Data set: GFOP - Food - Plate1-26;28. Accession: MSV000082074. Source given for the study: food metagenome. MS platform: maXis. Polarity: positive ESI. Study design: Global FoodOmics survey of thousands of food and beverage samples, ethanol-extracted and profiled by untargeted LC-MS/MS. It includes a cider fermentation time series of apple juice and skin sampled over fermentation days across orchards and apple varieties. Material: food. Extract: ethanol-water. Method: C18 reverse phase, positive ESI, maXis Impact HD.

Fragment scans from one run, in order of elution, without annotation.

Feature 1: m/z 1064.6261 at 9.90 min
 Product m/z       Height
=========================
     599.503          999
     600.507          400
     818.532          139
     220.037          107
     601.510           89
     819.535           70
    1064.627           54
     466.131           52

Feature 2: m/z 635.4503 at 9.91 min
 Product m/z       Height
=========================
     177.054          999
     145.027          155
     178.057          142

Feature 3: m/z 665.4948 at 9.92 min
 Product m/z       Height
=========================
     665.494          999
     663.479          220
     662.464           84
     353.230           61
     409.259           57
     277.216           47
     337.271           37
     313.274           28
     351.214           27
     151.110           24

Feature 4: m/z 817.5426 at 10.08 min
 Product m/z       Height
=========================
     817.543          999
     184.073          832
     537.306           72
     521.304           67
     185.074           40

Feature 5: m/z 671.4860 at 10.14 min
 Product m/z       Height
=========================
     671.483          999
     669.469          308
     184.074          136
     319.224           63
     375.249           52
     333.207           22
      95.085           21
     389.230           19
     337.276           18
     376.260           17

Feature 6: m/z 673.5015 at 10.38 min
 Product m/z       Height
=========================
     673.501          999
     337.234          107
     335.220           83
     339.290           59
     573.487           54
     671.488           42
     393.260           37
     261.224           34
     184.074           33
     391.245           31

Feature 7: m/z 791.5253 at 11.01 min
 Product m/z       Height
=========================
     791.528          999
     184.074          250
     789.580          160
     337.271          137
     535.283           92
     601.513           86
     511.297           76
     788.603           55
     511.369           45
     437.340           43

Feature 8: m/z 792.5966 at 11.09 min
 Product m/z       Height
=========================
     792.594          999
     184.074           61
     789.572           44
     650.515           37
     277.218           25
     790.573           25
     262.252           24
     353.224           23

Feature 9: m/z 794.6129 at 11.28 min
 Product m/z       Height
=========================
     794.612          999
     184.073           14
     791.591           10
     792.594           10

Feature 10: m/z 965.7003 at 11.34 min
 Product m/z       Height
=========================
     965.703          999
     963.683          146
     962.165           87
     961.673           65
     653.473           63
     962.697           51
     794.616           44
     685.464           35
     335.230           31
     687.501           28

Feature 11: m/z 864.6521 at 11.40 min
 Product m/z       Height
=========================
     864.656          999
     861.643           17

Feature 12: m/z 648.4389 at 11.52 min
 Product m/z       Height
=========================
     648.441          999
     645.505          167
     410.286           78
     646.502           66
     117.091           57
     337.105           57
     320.262           55
     389.243           50

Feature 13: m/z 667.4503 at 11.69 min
 Product m/z       Height
=========================
     667.453          999
     447.294           65
     467.308           64
     438.292           60
     423.263           55
     525.356           50
     331.211           39
     651.767           37
     380.251           37
     409.266           36

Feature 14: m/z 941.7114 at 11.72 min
 Product m/z       Height
=========================
     941.704          999
     629.473           42
     939.695           35
     335.222           25
     685.459           13

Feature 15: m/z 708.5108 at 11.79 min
 Product m/z       Height
=========================
     607.391          999
     663.453          884
     551.329          855
     495.267          610
     664.456          471
     608.395          428
     552.333          289
     496.271          171
     665.462           93
     609.399           81

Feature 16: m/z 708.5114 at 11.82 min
 Product m/z       Height
=========================
     607.390          999
     663.453          905
     551.328          890
     495.266          603
     608.394          410
     664.457          407
     552.331          360
     496.270          242
     439.201           97
     665.461           84

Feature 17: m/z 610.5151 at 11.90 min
 Product m/z       Height
=========================
     610.516          999
     609.408           47
     609.351           36
     610.610           28

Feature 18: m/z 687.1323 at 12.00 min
 Product m/z       Height
=========================
     687.134          999
     685.433          706
     616.499          531
     615.495          368
     617.497          163
     447.288           98
     409.269           62
     496.323           61
     679.461           47

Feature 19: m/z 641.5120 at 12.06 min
 Product m/z       Height
=========================
     641.512          999
     640.410           74
     641.401           40
     640.940           30

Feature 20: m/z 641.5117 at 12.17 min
 Product m/z       Height
=========================
     641.513          999
     337.275           82
     639.409           54

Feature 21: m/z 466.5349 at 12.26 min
 Product m/z       Height
=========================
     466.534          999
     464.482          238

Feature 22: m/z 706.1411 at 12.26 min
 Product m/z       Height
=========================
     706.146          999
     703.546          321
     704.554          141
     641.508           57
     438.791           53
     679.458           53
     389.258           43
     447.286           42
     496.335           40

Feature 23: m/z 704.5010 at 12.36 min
 Product m/z       Height
=========================
     496.328          999
     409.265          925
     447.289          745
     429.283          705
     438.290          623

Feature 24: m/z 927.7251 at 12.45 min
 Product m/z       Height
=========================
     927.724          999
     924.701          194
     925.713          191
     923.712           89
     337.231           62
     924.591           38
     671.480           35
     613.471           28

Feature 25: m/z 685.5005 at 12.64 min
 Product m/z       Height
=========================
     617.511          999
     618.519          349
     619.515           55

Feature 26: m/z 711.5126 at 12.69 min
 Product m/z       Height
=========================
     643.526          999
     644.533          377
     645.533           77

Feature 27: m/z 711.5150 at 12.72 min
 Product m/z       Height
=========================
     643.525          999
     644.531          396
     645.529           92
     607.384           55
     708.579           55
